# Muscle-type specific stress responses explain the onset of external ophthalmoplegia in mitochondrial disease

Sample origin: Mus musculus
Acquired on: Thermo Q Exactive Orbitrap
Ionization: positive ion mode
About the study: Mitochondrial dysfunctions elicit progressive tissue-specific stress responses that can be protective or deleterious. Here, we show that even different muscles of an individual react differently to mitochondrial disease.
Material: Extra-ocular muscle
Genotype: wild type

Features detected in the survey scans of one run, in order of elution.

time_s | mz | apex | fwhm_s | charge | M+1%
625 | 298.097 | 1.3e5 | 10 | - | -
625 | 337.079 | 1.3e5 | 8 | - | -
626 | 126.017 | 1.8e6 | 5 | - | -
626 | 206.048 | 1.5e6 | 8 | - | -
626 | 144.982 | 1.4e6 | 37 | - | -
626 | 620.124 | 6.1e5 | 8 | - | -
626 | 233.113 | 3.4e5 | 9 | - | -
626 | 163.978 | 3.3e5 | 9 | - | -
626 | 370.094 | 3.2e5 | 10 | - | -
626 | 745.137 | 3.1e5 | 8 | - | -
626 | 330.010 | 2.7e5 | 6 | - | -
626 | 413.998 | 2.0e5 | 8 | - | -
627 | 559.158 | 9.6e5 | 9 | 1 | 31
627 | 129.066 | 2.9e5 | 7 | - | -
628 | 98.984 | 4.2e5 | 5 | - | -
629 | 247.140 | 9.0e5 | 12 | - | -
629 | 118.089 | 3.1e5 | 8 | - | -
631 | 295.026 | 1.0e6 | 15 | - | -
631 | 753.090 | 6.5e5 | 12 | - | -
631 | 687.096 | 4.7e5 | 10 | - | -
631 | 69.562 | 3.3e5 | 14 | - | -
631 | 171.080 | 2.3e5 | 10 | - | -
631 | 62.758 | 1.8e5 | 8 | - | -
632 | 136.062 | 2.0e6 | 15 | - | -
632 | 55.673 | 9.7e5 | 14 | - | -
632 | 437.067 | 8.1e5 | 14 | - | -
632 | 98.984 | 7.3e5 | 7 | - | -
632 | 86.096 | 7.2e5 | 7 | - | -
632 | 394.080 | 6.3e5 | 14 | - | -
632 | 723.113 | 6.1e5 | 12 | - | -
632 | 69.563 | 5.6e5 | 13 | - | -
632 | 473.085 | 5.3e5 | 9 | - | -
632 | 118.123 | 3.8e5 | 8 | - | -
632 | 257.669 | 3.5e5 | 9 | - | -
632 | 217.107 | 3.3e5 | 44 | - | -
632 | 57.564 | 2.9e5 | 10 | - | -
632 | 55.895 | 2.3e5 | 10 | - | -
633 | 635.592 | 1.3e6 | 9 | - | -
633 | 58.065 | 1.2e6 | 14 | - | -
633 | 705.613 | 1.0e6 | 13 | 2 | 53
